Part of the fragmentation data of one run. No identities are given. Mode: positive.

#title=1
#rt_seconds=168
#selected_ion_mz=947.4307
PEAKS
(218.123, 7),
(244.129, 13),
(272.118, 8),
(428.260, 8),
(472.238, 10),
(494.218, 14),
(543.262, 8),
(544.240, 8),
(603.292, 12),
(713.314, 13),
(731.313, 25),
(732.307, 8),
(733.302, 9),
(947.428, 100)

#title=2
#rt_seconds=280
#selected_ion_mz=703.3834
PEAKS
(119.882, 20),
(136.078, 16),
(182.202, 16),
(200.139, 63),
(228.137, 30),
(230.112, 29),
(244.721, 17),
(245.114, 100),
(246.115, 22),
(420.218, 19),
(425.712, 41),
(455.264, 24),
(583.322, 23),
(639.357, 17)

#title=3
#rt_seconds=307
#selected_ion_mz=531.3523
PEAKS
(110.074, 23),
(145.112, 18),
(149.007, 13),
(170.099, 12),
(186.993, 12),
(206.923, 14),
(235.118, 81),
(236.124, 33),
(254.172, 12),
(271.142, 13),
(462.738, 14),
(513.350, 18),
(514.346, 22),
(531.355, 100)

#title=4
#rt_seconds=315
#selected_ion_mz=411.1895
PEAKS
(98.977, 27),
(99.043, 15),
(131.001, 49),
(132.004, 27),
(149.013, 41),
(166.055, 16),
(191.023, 100),
(200.072, 14),
(206.229, 16),
(209.029, 18),
(262.881, 14),
(279.068, 15),
(292.048, 17),
(311.294, 15)

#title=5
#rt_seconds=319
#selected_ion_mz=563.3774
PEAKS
(119.155, 12),
(131.002, 18),
(149.017, 13),
(227.137, 14),
(233.220, 12),
(288.917, 11),
(294.946, 11),
(303.210, 14),
(312.186, 12),
(327.202, 11),
(382.947, 12),
(399.020, 12),
(515.223, 11),
(563.379, 100)

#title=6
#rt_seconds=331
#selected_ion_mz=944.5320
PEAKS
(129.055, 30),
(147.065, 40),
(203.182, 21),
(219.170, 26),
(221.185, 17),
(305.083, 16),
(309.115, 23),
(339.092, 16),
(423.363, 100),
(424.360, 15),
(441.373, 79),
(442.378, 59),
(443.381, 17),
(599.386, 35)

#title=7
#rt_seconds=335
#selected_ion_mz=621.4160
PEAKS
(124.937, 15),
(129.101, 16),
(209.997, 20),
(226.122, 17),
(323.877, 18),
(324.668, 18),
(400.124, 16),
(412.873, 16),
(422.433, 17),
(470.135, 15),
(472.846, 21),
(619.340, 16),
(619.400, 15),
(621.412, 100)

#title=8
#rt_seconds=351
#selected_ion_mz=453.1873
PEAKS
(87.871, 12),
(107.086, 11),
(120.081, 13),
(131.002, 16),
(135.080, 12),
(175.816, 13),
(184.012, 12),
(202.113, 11),
(223.143, 12),
(226.110, 13),
(250.965, 11),
(295.079, 11),
(419.040, 15),
(453.189, 100)

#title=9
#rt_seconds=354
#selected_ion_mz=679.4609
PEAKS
(118.074, 16),
(120.007, 18),
(203.158, 19),
(249.183, 14),
(308.946, 17),
(329.068, 19),
(341.179, 15),
(485.790, 16),
(495.123, 19),
(529.060, 15),
(582.653, 18),
(586.855, 15),
(612.016, 15),
(679.460, 100)

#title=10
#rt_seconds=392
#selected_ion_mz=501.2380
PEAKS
(231.919, 13),
(262.878, 14),
(273.921, 13),
(317.141, 29),
(329.103, 13),
(335.150, 66),
(335.194, 22),
(337.161, 13),
(353.165, 100),
(355.169, 12),
(409.186, 46),
(409.243, 12),
(410.187, 16),
(457.293, 13)

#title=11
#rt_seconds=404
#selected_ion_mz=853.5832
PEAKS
(118.096, 13),
(169.016, 15),
(175.042, 19),
(175.131, 19),
(307.190, 16),
(443.197, 17),
(545.978, 13),
(600.328, 22),
(625.008, 17),
(708.758, 15),
(746.229, 17),
(792.072, 16),
(814.268, 15),
(853.586, 100)

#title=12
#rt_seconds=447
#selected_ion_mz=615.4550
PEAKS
(159.072, 7),
(162.052, 10),
(227.191, 6),
(242.206, 7),
(319.223, 100),
(319.262, 11),
(320.228, 20),
(321.174, 10),
(321.219, 7),
(343.226, 7),
(355.225, 6),
(388.985, 6),
(461.908, 8),
(554.998, 7)

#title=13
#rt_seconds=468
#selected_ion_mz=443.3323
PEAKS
(87.042, 12),
(95.089, 11),
(115.124, 11),
(139.132, 11),
(159.039, 12),
(164.916, 11),
(176.034, 11),
(223.044, 12),
(283.263, 16),
(284.261, 16),
(340.325, 11),
(441.084, 15),
(441.418, 11),
(443.333, 100)

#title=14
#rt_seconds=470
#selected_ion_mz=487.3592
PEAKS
(131.003, 8),
(134.017, 8),
(161.024, 7),
(175.031, 8),
(221.054, 7),
(251.232, 7),
(266.967, 8),
(271.053, 6),
(341.324, 9),
(406.006, 9),
(460.921, 6),
(467.925, 7),
(471.315, 6),
(487.360, 100)

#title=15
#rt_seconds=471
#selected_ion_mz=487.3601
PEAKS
(134.024, 7),
(191.071, 8),
(233.110, 6),
(242.283, 9),
(250.181, 8),
(254.987, 7),
(299.005, 7),
(341.233, 6),
(402.039, 9),
(406.852, 7),
(411.186, 6),
(411.827, 7),
(429.176, 8),
(487.359, 100)

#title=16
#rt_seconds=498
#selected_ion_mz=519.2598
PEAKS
(88.052, 10),
(116.887, 15),
(163.015, 11),
(177.131, 13),
(259.761, 14),
(277.135, 18),
(307.114, 10),
(312.773, 10),
(413.661, 10),
(419.243, 11),
(438.484, 14),
(464.163, 10),
(517.287, 13),
(519.262, 100)

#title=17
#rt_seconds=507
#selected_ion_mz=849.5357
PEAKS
(134.999, 8),
(266.140, 9),
(274.968, 9),
(354.274, 9),
(370.760, 10),
(381.233, 10),
(391.396, 10),
(424.338, 11),
(477.747, 9),
(491.017, 10),
(519.258, 100),
(520.260, 36),
(613.240, 8),
(635.242, 12)

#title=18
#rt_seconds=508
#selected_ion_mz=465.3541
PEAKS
(184.168, 9),
(198.965, 9),
(221.980, 10),
(235.164, 9),
(277.158, 12),
(311.294, 35),
(328.322, 15),
(353.232, 10),
(368.350, 31),
(368.378, 9),
(369.362, 9),
(421.815, 9),
(446.374, 11),
(465.354, 100)

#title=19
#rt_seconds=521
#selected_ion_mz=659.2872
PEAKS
(104.955, 11),
(115.078, 11),
(197.013, 11),
(228.214, 9),
(253.010, 9),
(327.120, 10),
(439.218, 15),
(495.265, 27),
(527.296, 10),
(551.330, 21),
(607.383, 20),
(639.322, 10),
(651.377, 11),
(659.286, 100)

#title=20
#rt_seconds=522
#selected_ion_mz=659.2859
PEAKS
(46.045, 6),
(184.892, 6),
(187.075, 7),
(221.134, 6),
(245.120, 6),
(335.948, 7),
(369.361, 6),
(379.272, 7),
(395.094, 6),
(434.187, 6),
(495.268, 6),
(551.332, 10),
(617.151, 6),
(659.285, 100)

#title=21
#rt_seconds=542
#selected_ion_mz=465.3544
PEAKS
(117.057, 8),
(202.894, 5),
(232.122, 6),
(239.162, 5),
(265.013, 4),
(276.292, 5),
(286.849, 4),
(301.209, 4),
(307.204, 4),
(353.228, 17),
(354.235, 7),
(399.806, 6),
(403.427, 5),
(465.355, 100)

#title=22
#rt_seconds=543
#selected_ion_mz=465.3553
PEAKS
(109.101, 5),
(135.113, 6),
(284.300, 5),
(330.093, 7),
(344.229, 6),
(353.230, 15),
(390.477, 7),
(390.712, 6),
(422.331, 8),
(425.207, 5),
(448.132, 5),
(462.221, 6),
(463.307, 8),
(465.356, 100)

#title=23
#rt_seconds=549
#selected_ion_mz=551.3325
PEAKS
(109.101, 11),
(123.114, 12),
(236.932, 9),
(243.139, 15),
(244.125, 11),
(250.210, 10),
(274.116, 21),
(297.087, 13),
(368.181, 11),
(455.713, 10),
(459.165, 13),
(481.234, 12),
(548.289, 10),
(551.333, 100)

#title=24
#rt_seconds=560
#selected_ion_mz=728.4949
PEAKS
(88.050, 8),
(117.093, 10),
(184.075, 9),
(186.121, 9),
(448.350, 9),
(587.239, 8),
(589.520, 9),
(591.530, 36),
(685.431, 100),
(686.440, 48),
(687.436, 13),
(726.473, 11),
(726.493, 14),
(728.491, 13)

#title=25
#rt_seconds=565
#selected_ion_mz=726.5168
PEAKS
(117.092, 11),
(175.133, 13),
(186.125, 17),
(215.149, 9),
(233.171, 8),
(261.186, 8),
(273.192, 10),
(331.221, 8),
(444.320, 8),
(457.133, 9),
(685.434, 100),
(686.440, 50),
(687.362, 9),
(724.058, 9)

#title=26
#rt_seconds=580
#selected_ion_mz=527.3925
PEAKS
(109.105, 19),
(151.150, 15),
(184.895, 13),
(185.888, 11),
(194.022, 16),
(281.094, 10),
(326.182, 10),
(354.211, 11),
(381.331, 10),
(390.245, 10),
(415.276, 10),
(465.359, 10),
(489.288, 13),
(527.392, 100)

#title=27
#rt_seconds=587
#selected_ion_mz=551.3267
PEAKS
(176.069, 11),
(190.165, 10),
(199.109, 12),
(209.154, 9),
(309.197, 9),
(312.039, 13),
(323.209, 12),
(344.200, 9),
(347.802, 10),
(363.179, 14),
(451.168, 12),
(490.996, 12),
(528.622, 10),
(551.329, 100)

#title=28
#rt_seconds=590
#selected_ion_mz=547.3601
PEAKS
(156.866, 12),
(157.083, 53),
(158.087, 15),
(219.058, 14),
(227.974, 12),
(241.004, 12),
(283.868, 14),
(301.142, 22),
(302.868, 11),
(413.265, 100),
(414.272, 14),
(415.281, 12),
(545.410, 11),
(545.452, 20)

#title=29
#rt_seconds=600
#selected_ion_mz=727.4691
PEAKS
(146.112, 8),
(156.093, 9),
(177.114, 8),
(200.118, 15),
(203.132, 8),
(235.158, 9),
(261.169, 14),
(370.841, 9),
(538.641, 9),
(685.434, 100),
(686.443, 47),
(687.446, 15),
(707.472, 9),
(727.472, 29)

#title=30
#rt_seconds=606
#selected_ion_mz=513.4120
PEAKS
(141.166, 8),
(176.062, 12),
(183.145, 8),
(184.889, 10),
(190.896, 13),
(285.833, 11),
(318.795, 10),
(338.334, 8),
(360.060, 8),
(381.801, 9),
(444.402, 11),
(505.433, 10),
(511.366, 10),
(513.411, 100)

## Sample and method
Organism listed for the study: Homo sapiens
Mass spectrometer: maXis
Preparation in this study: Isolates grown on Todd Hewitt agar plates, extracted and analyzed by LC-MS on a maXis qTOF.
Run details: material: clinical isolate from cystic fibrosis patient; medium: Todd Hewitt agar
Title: CF Strains Todd Hewitt Agar
